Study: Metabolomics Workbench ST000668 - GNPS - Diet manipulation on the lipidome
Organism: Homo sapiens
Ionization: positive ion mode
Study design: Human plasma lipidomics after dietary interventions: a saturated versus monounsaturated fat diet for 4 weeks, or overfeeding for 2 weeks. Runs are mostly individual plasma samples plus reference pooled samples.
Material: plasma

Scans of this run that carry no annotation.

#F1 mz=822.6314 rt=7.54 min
very strong:
822.6373
strong:
796.6226
medium:
184.0736
weak:
764.6061

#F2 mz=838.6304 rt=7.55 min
very strong:
838.6309
medium:
184.0736, 822.6366
weak:
835.9413

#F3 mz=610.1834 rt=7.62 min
very strong:
575.5025
strong:
313.2738, 337.2735, 610.1829
medium:
355.0697, 339.2892, 311.2580, 593.5133
weak:
299.0611, 239.0944, 263.2368, 285.0096

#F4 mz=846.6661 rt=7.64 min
very strong:
788.6153
medium:
184.0728
weak:
575.5023

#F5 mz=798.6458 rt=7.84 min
very strong:
798.6342
strong:
523.5999
medium:
184.0730

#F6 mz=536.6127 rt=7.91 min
very strong:
536.6109, 149.0228
medium:
391.2839, 167.0335, 191.0718, 279.1581, 209.0811

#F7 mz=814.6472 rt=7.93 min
very strong:
184.0735
medium:
185.0761
weak:
796.6764

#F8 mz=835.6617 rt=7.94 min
very strong:
835.6662
strong:
814.6865
medium:
821.6488, 776.5933, 652.6002
weak:
184.0733, 762.5754, 638.5826

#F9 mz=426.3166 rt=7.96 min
very strong:
216.9764, 264.2670
strong:
258.0388, 409.2684, 259.0226, 198.9658, 184.0728
medium:
301.0744, 180.9570, 265.2699, 408.3087, 409.2858, 262.2586, 241.0147

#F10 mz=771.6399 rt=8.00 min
very strong:
748.6198, 522.5957
medium:
184.0731, 607.5618, 630.6125

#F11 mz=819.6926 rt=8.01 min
very strong:
787.6661, 184.0733
medium:
819.6925
weak:
769.6588

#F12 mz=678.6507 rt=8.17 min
very strong:
643.5250
strong:
628.6041, 475.4149, 419.3488, 548.4998
medium:
262.2534, 548.6143, 264.2688, 646.6147, 678.6475, 610.5987, 643.5742, 59.0623, 252.2679

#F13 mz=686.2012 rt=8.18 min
very strong:
684.2006, 643.5269
strong:
686.1995, 429.0891, 628.6010, 475.4145, 359.0270
medium:
419.3532, 548.5013, 355.0687, 679.5980, 239.0933, 548.6136, 264.2670

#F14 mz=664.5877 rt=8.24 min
very strong:
602.5843, 589.5281, 576.5330
strong:
664.5929, 629.5485, 646.6106, 262.2512, 620.5923, 264.2670
medium:
589.4562, 620.7028, 647.5540, 339.2890, 628.5964

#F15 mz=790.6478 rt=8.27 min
very strong:
550.6277
strong:
184.0728, 553.6375
medium:
553.4587, 185.0763

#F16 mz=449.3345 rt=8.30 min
very strong:
149.0224, 59.0618
medium:
391.2835, 167.0332, 279.1574, 209.0807, 191.0696, 449.3308, 436.3423

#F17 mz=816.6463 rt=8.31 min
very strong:
802.6868
strong:
184.0731
medium:
185.0761
weak:
758.5687

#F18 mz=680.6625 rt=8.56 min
very strong:
670.6061
strong:
680.6635
medium:
604.5983, 59.0626, 663.4482, 429.3709, 369.3477, 264.2683

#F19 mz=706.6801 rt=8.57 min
very strong:
369.3513
strong:
698.6034
medium:
706.6790, 663.5674, 59.0625, 670.6136, 295.2252
weak:
680.6628

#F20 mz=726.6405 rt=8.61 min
very strong:
703.5615, 550.6263
strong:
726.6383
medium:
335.2162
weak:
369.3518, 184.0721

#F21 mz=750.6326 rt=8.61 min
very strong:
703.5589, 550.6249, 726.6355
medium:
750.6317, 369.3512
weak:
335.2165, 726.5451

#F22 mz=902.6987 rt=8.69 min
very strong:
658.6098
strong:
629.4754
medium:
605.4760, 575.5020, 184.0726, 631.4911, 885.7146, 293.2097, 603.4597, 815.6980
weak:
867.7027

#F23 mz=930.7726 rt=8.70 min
very strong:
930.7733, 902.7154
medium:
629.4744, 895.7357, 575.5010, 605.4759, 613.4810, 658.6096, 601.5179, 631.4911, 885.7116, 615.4944
weak:
877.7245, 603.4601

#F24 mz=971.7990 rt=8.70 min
very strong:
930.7699, 971.7968
medium:
902.7181, 895.7349, 613.4799, 601.5175, 930.6811, 615.4949
weak:
877.7214, 629.4758, 771.6091, 59.0622

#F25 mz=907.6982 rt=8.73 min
very strong:
907.6979
medium:
668.6531, 618.6165, 650.6425, 648.6281
weak:
264.2678, 636.6256, 872.7359, 666.6366, 600.6074, 630.6187, 632.6318, 282.2797, 616.4964

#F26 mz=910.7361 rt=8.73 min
very strong:
907.6982
medium:
875.7112, 668.6525
weak:
618.6174, 650.6409

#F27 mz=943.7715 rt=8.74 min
very strong:
910.7190, 943.7684, 907.6954
strong:
875.7077
medium:
59.0625
weak:
668.6541, 595.4694, 852.6848, 618.6213

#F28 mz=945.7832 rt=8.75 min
very strong:
943.7672, 945.7796
strong:
910.7142, 907.6988
medium:
875.7090
weak:
59.0618

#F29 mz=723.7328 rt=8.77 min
very strong:
701.5479, 369.3505
medium:
370.3551, 333.2025, 618.6130, 696.5917, 579.5285, 694.6752, 723.7299, 679.5690
weak:
293.2111, 311.2190

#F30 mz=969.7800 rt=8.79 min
very strong:
829.7109, 969.7816
strong:
825.6907
medium:
860.7289, 860.6437, 737.6147
weak:
597.4874, 59.0624, 184.0718, 701.5431

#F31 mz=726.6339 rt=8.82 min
very strong:
726.6350
strong:
369.3509
medium:
722.6090, 698.6053
weak:
722.5113, 370.3547, 371.3569, 663.5663, 687.5749, 705.4968

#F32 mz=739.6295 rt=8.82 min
very strong:
739.6304
strong:
726.6352
medium:
59.0626, 369.3514, 726.5508
weak:
722.6036

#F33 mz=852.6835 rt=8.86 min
very strong:
837.6790, 852.6844
medium:
778.6060, 703.5603, 654.6149, 724.6213, 184.0725, 766.6663, 632.6308

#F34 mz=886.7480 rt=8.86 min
very strong:
878.6990
strong:
851.7129, 886.7468
medium:
852.6844, 837.6802, 184.0728
weak:
778.6075

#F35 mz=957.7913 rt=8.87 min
very strong:
929.7684
strong:
957.7952, 878.7012
medium:
851.7081, 906.7730, 630.4789, 886.7444, 632.4958, 602.5198, 852.6811, 629.4766, 912.7343, 906.6942, 929.6445

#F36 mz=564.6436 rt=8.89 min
very strong:
413.2635
strong:
149.0222, 564.6412
medium:
436.3389, 391.2827, 301.1415, 130.1579, 167.0327
weak:
436.3627

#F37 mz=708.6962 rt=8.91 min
very strong:
708.6948, 647.5548
medium:
59.0625, 647.4534, 670.6322
weak:
564.6411, 612.5888, 413.2642, 632.6297, 670.5646

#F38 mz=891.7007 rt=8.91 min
very strong:
891.7009
strong:
708.6951
medium:
647.5560
weak:
647.4579, 708.6130

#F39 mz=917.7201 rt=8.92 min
very strong:
917.7180, 891.7015
medium:
708.6936
weak:
647.5534

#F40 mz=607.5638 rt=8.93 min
very strong:
149.0224
strong:
391.2816
medium:
478.3873, 167.0334, 191.0672, 607.5616, 279.1595, 209.0794
weak:
279.1201

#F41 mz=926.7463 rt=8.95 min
very strong:
810.5955, 672.6222, 926.7438
strong:
737.7458
medium:
184.0719, 737.6144, 632.6315, 909.7184
weak:
629.4745, 891.7062, 750.6169

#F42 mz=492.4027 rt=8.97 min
very strong:
102.1284
strong:
149.0218
medium:
60.0823
weak:
121.0272

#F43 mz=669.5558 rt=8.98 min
very strong:
578.6572
strong:
656.6464
medium:
369.3516, 608.6309, 669.5583, 268.2977

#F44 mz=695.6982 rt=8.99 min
very strong:
578.6570
strong:
656.6487, 632.6324, 369.3513
medium:
669.5601, 650.6437, 608.6348, 264.2694, 580.5344, 590.6224
weak:
301.2145, 614.6273, 268.2986

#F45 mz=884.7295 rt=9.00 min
very strong:
829.7095
strong:
184.0728, 884.7229
medium:
867.7034, 578.6603, 745.6212, 632.6315, 751.7641, 656.6470
weak:
587.4686, 650.6398, 613.4807, 573.4837, 575.5038

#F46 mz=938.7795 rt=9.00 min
very strong:
853.7244
strong:
829.7064, 888.7573, 903.7358
medium:
884.7222, 867.7030, 575.5038, 597.4819, 573.4824, 599.5019, 571.4698, 745.6262, 613.4843, 601.5123

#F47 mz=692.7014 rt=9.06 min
very strong:
646.6483, 647.4567
strong:
278.2834
medium:
664.6609, 628.6348, 296.2941, 264.2669, 266.2829
weak:
692.7025

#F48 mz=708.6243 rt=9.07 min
very strong:
647.4583, 646.6464
strong:
278.2829
medium:
708.6268, 664.6580, 59.0624, 369.3493, 628.6356, 296.2934, 692.6988, 264.2674
weak:
266.2830

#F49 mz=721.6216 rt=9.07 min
very strong:
721.6218, 646.6475, 647.4556
strong:
708.6954, 708.6263, 369.3517, 59.0624
medium:
278.2838, 664.6599, 628.6363, 370.3561, 88.1131
weak:
692.6994, 549.4796

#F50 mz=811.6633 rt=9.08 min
very strong:
721.6220
strong:
646.6469, 647.4576, 811.6622, 184.0725, 708.6960
medium:
708.6262, 721.7544, 369.3506, 664.6576, 721.4958, 370.3550
weak:
278.2811, 185.0755

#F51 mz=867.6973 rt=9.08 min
very strong:
811.6014, 867.7030
strong:
721.6192
medium:
184.0731, 647.4589, 646.6490, 708.6932, 708.6279
weak:
721.7479

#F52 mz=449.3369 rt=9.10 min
very strong:
149.0230
medium:
391.2824, 59.0623, 167.0332
weak:
279.1568, 383.3319, 191.0695

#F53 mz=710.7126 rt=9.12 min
very strong:
685.5497, 686.6376, 686.5530
medium:
674.6388, 369.3503, 317.2076
weak:
647.6524, 646.6462, 370.3527

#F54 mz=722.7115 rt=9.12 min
very strong:
685.5477, 686.6351
strong:
686.5536
medium:
710.5525, 59.0623, 722.7093, 369.3498, 710.6337, 674.6366, 710.7115
weak:
647.6426, 317.2094, 665.6606, 370.3549

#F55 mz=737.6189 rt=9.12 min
very strong:
685.5479, 686.5522, 686.6369, 722.6215
strong:
737.6181, 710.5554, 722.7081
medium:
369.3523, 674.6413, 710.6326, 59.0631, 646.6539, 88.1123, 647.6484

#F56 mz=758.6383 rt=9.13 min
very strong:
184.0729
strong:
737.5978, 686.6392, 685.5490, 722.6227
medium:
758.6366, 686.5574, 722.7097, 369.3504, 710.5506, 737.7459, 674.6387, 710.6315
weak:
710.7167

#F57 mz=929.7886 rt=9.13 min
very strong:
758.5675, 929.7805
medium:
184.0727, 685.5511, 686.5541, 686.6405, 737.6131, 722.6230
weak:
59.0620, 737.5716

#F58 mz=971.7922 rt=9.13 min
very strong:
929.7776, 758.5668
strong:
971.7919
medium:
685.5519, 737.6123, 686.5547, 686.6424
weak:
758.6469, 630.4772, 184.0726, 722.6287, 602.5213, 894.7203

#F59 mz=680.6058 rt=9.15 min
very strong:
369.3518
strong:
671.5732
medium:
645.5581, 367.3356
weak:
303.2324, 663.4523, 161.1323

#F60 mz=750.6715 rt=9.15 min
very strong:
680.6191, 369.3518
strong:
671.5732
medium:
645.5591, 750.6683, 367.3346, 88.1127, 663.4555
weak:
495.2696, 680.6940, 161.1329, 671.6773

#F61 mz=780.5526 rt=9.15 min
very strong:
680.6198, 369.3517, 771.6365
strong:
780.5448, 671.5783
medium:
645.5599, 750.6699, 367.3340, 750.5526, 663.4548, 184.0726, 709.3691, 645.6251, 721.4780

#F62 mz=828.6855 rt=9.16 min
very strong:
828.6824, 680.6183, 780.5503
strong:
369.3506, 771.6327, 184.0730, 750.6743
medium:
671.5764, 780.6818, 750.5557, 645.5577, 367.3377, 663.4628, 721.4698

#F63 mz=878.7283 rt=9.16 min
very strong:
828.6833
strong:
184.0725, 680.6154, 780.5521, 771.6393, 369.3515
medium:
671.5778, 750.6677, 750.5520, 645.5603, 828.5455, 780.6693, 597.4850
weak:
367.3363

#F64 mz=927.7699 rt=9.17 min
very strong:
919.7329
strong:
853.7236
medium:
927.7659, 888.7619, 878.7004
weak:
597.4826, 828.6791

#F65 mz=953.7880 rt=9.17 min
very strong:
919.7309, 953.7830
strong:
927.7662, 853.7227
medium:
888.7590, 878.6975

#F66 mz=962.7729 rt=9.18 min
very strong:
962.7686, 953.7838, 927.7460
strong:
919.7316, 601.5146
medium:
853.7224, 625.5145, 888.7609, 599.4998
weak:
878.6954, 623.4991, 645.4865, 647.4984, 309.2205

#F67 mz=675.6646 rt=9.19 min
very strong:
640.6266
medium:
360.3523, 675.6632

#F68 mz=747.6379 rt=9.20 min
very strong:
747.6357, 734.6405, 369.3503
strong:
59.0628, 723.6368
medium:
640.6265, 695.5727, 730.6146, 716.6270, 671.5719
weak:
575.4985

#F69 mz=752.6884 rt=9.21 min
very strong:
747.6357
strong:
734.6427, 752.6872, 369.3516, 88.1127
medium:
723.6357, 640.6259, 671.5724, 716.6300
weak:
695.5665, 730.6149

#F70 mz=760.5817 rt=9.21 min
very strong:
760.5770, 747.6344
strong:
752.6878, 734.6392, 184.0723
medium:
369.3506, 723.6390
weak:
671.5728, 752.5480, 752.7603, 716.6276, 730.6099, 640.6213, 575.4983

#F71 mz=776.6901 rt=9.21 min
very strong:
760.5797, 776.6879
strong:
747.6342, 88.1132, 184.0727
medium:
752.6890, 734.6387, 369.3508, 723.6348

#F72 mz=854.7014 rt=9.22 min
very strong:
854.6993, 782.5670, 760.5801, 776.6866
strong:
184.0727
medium:
747.6382, 752.6837, 734.6431, 760.6441, 723.6459
weak:
369.3538, 640.6290, 599.4952, 752.5469

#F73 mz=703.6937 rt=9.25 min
very strong:
688.5720, 703.6938, 687.5668
strong:
369.3510
medium:
640.6246, 664.6458, 671.5701, 319.2260, 647.5743
weak:
646.6481, 184.0729

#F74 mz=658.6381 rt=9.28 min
very strong:
640.6257, 369.3506
medium:
360.3512, 371.3566

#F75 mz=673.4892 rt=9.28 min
very strong:
640.6259
strong:
369.3512
medium:
360.3504, 371.3572, 370.3545, 638.6151

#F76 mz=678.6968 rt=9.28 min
very strong:
643.6359
strong:
640.6259
medium:
369.3501, 660.6609, 360.3512, 673.5806, 362.3578, 642.6353, 370.3542, 361.3537, 638.6137, 371.3571
weak:
641.6303, 292.2994

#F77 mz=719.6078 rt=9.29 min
very strong:
643.6360
medium:
640.6257, 660.6620, 678.6747, 369.3499, 362.3592, 642.6381, 361.3539, 292.3001
weak:
360.3520, 641.6282, 673.5811, 363.3590

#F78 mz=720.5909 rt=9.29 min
very strong:
643.6365
strong:
369.3492
medium:
640.6256, 720.5916, 660.6591, 678.6729, 642.6348, 641.6296, 362.3568
weak:
292.2988, 361.3542, 360.3474

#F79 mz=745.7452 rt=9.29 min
very strong:
643.6356
strong:
369.3505, 640.6290
medium:
720.5892, 88.1128, 745.7393, 660.6633, 642.6348, 362.3578, 678.6707, 673.5870, 638.6046
weak:
360.3478, 719.5918

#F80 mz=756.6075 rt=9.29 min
very strong:
643.6330
strong:
756.6013, 369.3489
medium:
640.6259, 720.5916, 745.7339, 660.6686, 696.5880, 678.6726, 642.6290, 641.6149, 184.0739, 355.2504
weak:
362.3542

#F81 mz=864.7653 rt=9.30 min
very strong:
643.6342, 756.6024
strong:
829.7255, 864.7531, 369.3496
medium:
696.5833, 640.6249, 573.4871, 720.5892, 745.7380, 551.4982, 660.6599, 678.6707, 355.2501

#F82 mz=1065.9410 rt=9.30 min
very strong:
895.7351
strong:
912.7607, 391.2836, 877.7231
medium:
613.4823, 615.4955, 640.6232, 601.5173, 575.5009, 277.2147, 675.6639
weak:
621.4828, 829.7272, 1065.9458

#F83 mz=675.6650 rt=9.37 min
very strong:
640.6257
strong:
360.3516
medium:
675.6642, 642.2798, 658.6382
weak:
648.5788

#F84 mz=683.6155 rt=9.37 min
very strong:
640.6278
medium:
360.3519, 370.3554, 369.3517, 648.5792, 368.3396, 683.6235
weak:
367.3358

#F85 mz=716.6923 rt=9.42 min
very strong:
640.6262
strong:
709.5521
medium:
709.6285, 370.3541, 369.3500, 674.5879, 716.6924, 59.0622, 341.2060
weak:
368.3369

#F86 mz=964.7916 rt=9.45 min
very strong:
921.7489
medium:
964.7892, 929.7560, 838.6839, 603.5312

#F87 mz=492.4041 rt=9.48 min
very strong:
102.1278
strong:
478.3892, 413.2630, 391.2830, 369.3508
medium:
149.0235, 492.4011, 279.1579, 367.3342, 167.0379, 60.0835
weak:
209.0804, 478.3318, 391.3089

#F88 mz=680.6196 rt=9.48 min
very strong:
369.3518
strong:
680.6207, 663.5689, 295.2266
medium:
277.2159, 478.3882, 413.2649
weak:
391.2825, 492.4057

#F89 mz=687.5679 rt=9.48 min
very strong:
369.3509, 687.5643
strong:
680.6194, 663.5652
medium:
295.2269, 277.2154, 319.2245
weak:
478.3888, 663.4504

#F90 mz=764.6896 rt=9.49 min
very strong:
721.6218
strong:
764.6888, 687.5649
medium:
102.1285, 369.3503, 680.6188
weak:
663.5710

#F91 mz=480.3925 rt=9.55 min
very strong:
429.3679, 88.1120, 149.0244
strong:
89.1171, 165.0897, 480.3878
medium:
163.1109, 149.0923, 201.1273, 90.1194, 137.0956
weak:
383.3525, 177.1242
